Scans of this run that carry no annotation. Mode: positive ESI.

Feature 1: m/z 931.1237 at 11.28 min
<masses>87.0460 99.0805 115.0767 157.1236 175.1312 337.1668 475.2933 533.3263 575.5024 591.3608 599.5010 649.4110 650.4216 707.4562 765.5001 823.5370 824.5606 907.6528 908.1170 928.6371 931.1213</masses>
<heights>30 15 15 24 13 13 21 37 13 20 15 26 13 24 26 19 11 12 12 23 999</heights>

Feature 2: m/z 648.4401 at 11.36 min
<masses>647.4299 647.7667 648.1044 648.4420 648.7750</masses>
<heights>147 92 825 999 688</heights>

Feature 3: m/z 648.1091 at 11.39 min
<masses>389.2466 438.2900 505.3413 563.3829 648.1060</masses>
<heights>24 28 34 29 999</heights>

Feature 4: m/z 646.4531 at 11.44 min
<masses>117.0917 331.2207 380.2473 389.2544 390.2623 409.2651 438.2907 447.2999 496.3344 505.3408 563.3641 621.4249 622.4182</masses>
<heights>530 627 999 500 627 603 518 695 749 975 530 627 585</heights>

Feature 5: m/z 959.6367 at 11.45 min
<masses>87.0454 235.1620 533.3332 563.3876 591.3666 679.4664 707.4592 765.4894 957.1241 957.6641 959.6395</masses>
<heights>37 22 32 23 22 22 25 25 21 35 999</heights>

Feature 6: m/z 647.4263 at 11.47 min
<masses>117.0896 380.2543 389.2543 417.2397 423.2642 438.2983 505.3344 525.8585 554.3615 632.4395 647.4265</masses>
<heights>64 91 77 54 54 48 67 48 48 66 999</heights>

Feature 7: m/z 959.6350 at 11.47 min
<masses>87.0463 117.0911 447.2939 475.2858 591.3891 601.5242 621.4351 649.4193 707.4566 765.4949 795.5243 957.1666 959.6401</masses>
<heights>33 20 22 32 35 19 17 33 29 36 26 51 999</heights>

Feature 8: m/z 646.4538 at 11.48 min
<masses>117.0909 389.2560 438.2846 438.7931 496.3146 563.3765 632.0845 632.4241</masses>
<heights>662 751 782 585 566 757 999 592</heights>

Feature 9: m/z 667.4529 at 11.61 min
<masses>447.2950 510.5606 651.4399 667.4490</masses>
<heights>37 54 51 999</heights>

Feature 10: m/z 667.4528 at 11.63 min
<masses>447.2900 510.5623 651.4364 667.4489</masses>
<heights>22 35 20 999</heights>

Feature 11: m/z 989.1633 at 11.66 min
<masses>881.5863 987.2015 989.1626</masses>
<heights>29 32 999</heights>

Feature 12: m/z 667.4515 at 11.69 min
<masses>175.1333 438.2893 447.2951 467.3095 505.3392 651.4337 651.7697 652.0988 652.4392 667.4501</masses>
<heights>12 19 11 15 11 33 24 11 15 999</heights>

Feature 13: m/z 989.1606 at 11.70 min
<masses>99.0788 475.2913 966.1615 986.1996 989.1631</masses>
<heights>23 27 30 23 999</heights>

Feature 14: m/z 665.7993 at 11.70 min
<masses>117.0903 136.0616 313.1992 351.2252 380.2499 380.7523 389.2546 438.2880 467.3213 510.5663 621.4326 651.4394 652.1050 663.4415</masses>
<heights>467 999 424 434 391 584 400 382 438 909 457 716 618 396</heights>

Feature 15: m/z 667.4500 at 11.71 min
<masses>175.1321 389.2462 409.2658 438.2833 447.2949 505.3355 510.5570 563.3774 621.4140 651.4434 651.7688 652.1099 667.4528</masses>
<heights>10 23 27 13 15 15 14 12 11 10 15 14 999</heights>

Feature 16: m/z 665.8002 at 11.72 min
<masses>136.0616 380.2503 409.2669 438.2837 447.2945 510.5659 651.4363 651.7632 663.5054</masses>
<heights>682 655 756 992 533 675 945 607 999</heights>

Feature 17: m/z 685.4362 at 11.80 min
<masses>685.4365</masses>
<heights>999</heights>

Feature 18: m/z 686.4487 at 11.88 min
<masses>670.7760 671.1098 683.4415 686.4504</masses>
<heights>33 29 35 999</heights>

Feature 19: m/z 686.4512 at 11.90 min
<masses>533.3316 591.3846 670.7808 671.1176 671.4424 671.7835 683.4312 683.9460 686.4518</masses>
<heights>27 25 63 27 24 25 36 24 999</heights>

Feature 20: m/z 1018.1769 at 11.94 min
<masses>1017.6794 1018.1827</masses>
<heights>913 999</heights>

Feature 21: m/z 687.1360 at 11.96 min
<masses>394.2385 467.8138 496.3341 670.7775 671.1193 671.4545 679.4651 683.4417 685.4402 687.1376</masses>
<heights>31 16 20 34 35 18 16 20 160 999</heights>

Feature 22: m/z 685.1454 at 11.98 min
<masses>447.2894 505.3271 671.1102 671.4603</masses>
<heights>768 851 999 906</heights>

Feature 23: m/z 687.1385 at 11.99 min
<masses>157.1032 342.7265 371.2363 438.2946 447.2976 467.3095 467.8089 496.8328 621.4258 670.7868 679.4642 685.4340 687.1371</masses>
<heights>14 13 14 14 14 25 14 16 19 27 15 105 999</heights>

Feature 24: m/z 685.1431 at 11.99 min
<masses>438.2870 447.2926 467.3099 670.7902</masses>
<heights>668 661 766 999</heights>

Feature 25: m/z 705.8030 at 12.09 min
<masses>687.1428 691.1448 705.8030</masses>
<heights>113 54 999</heights>

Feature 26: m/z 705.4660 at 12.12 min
<masses>690.4769 705.4645</masses>
<heights>74 999</heights>

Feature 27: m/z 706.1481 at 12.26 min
<masses>467.3067 690.4645 706.1501</masses>
<heights>34 37 999</heights>

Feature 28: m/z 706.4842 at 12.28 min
<masses>467.3094 690.8052 706.4861</masses>
<heights>37 38 999</heights>

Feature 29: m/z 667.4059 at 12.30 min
<masses>510.5601 511.5743 665.5284 667.4038</masses>
<heights>97 62 52 999</heights>

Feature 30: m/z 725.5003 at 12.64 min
<masses>685.4366 725.4938</masses>
<heights>60 999</heights>

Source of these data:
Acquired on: maXis
This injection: method: C18 RP-UHPLC, positive mode, maXis Impact; run type: blank
Study: GFOP - Food - Plate11 grain nut
MassIVE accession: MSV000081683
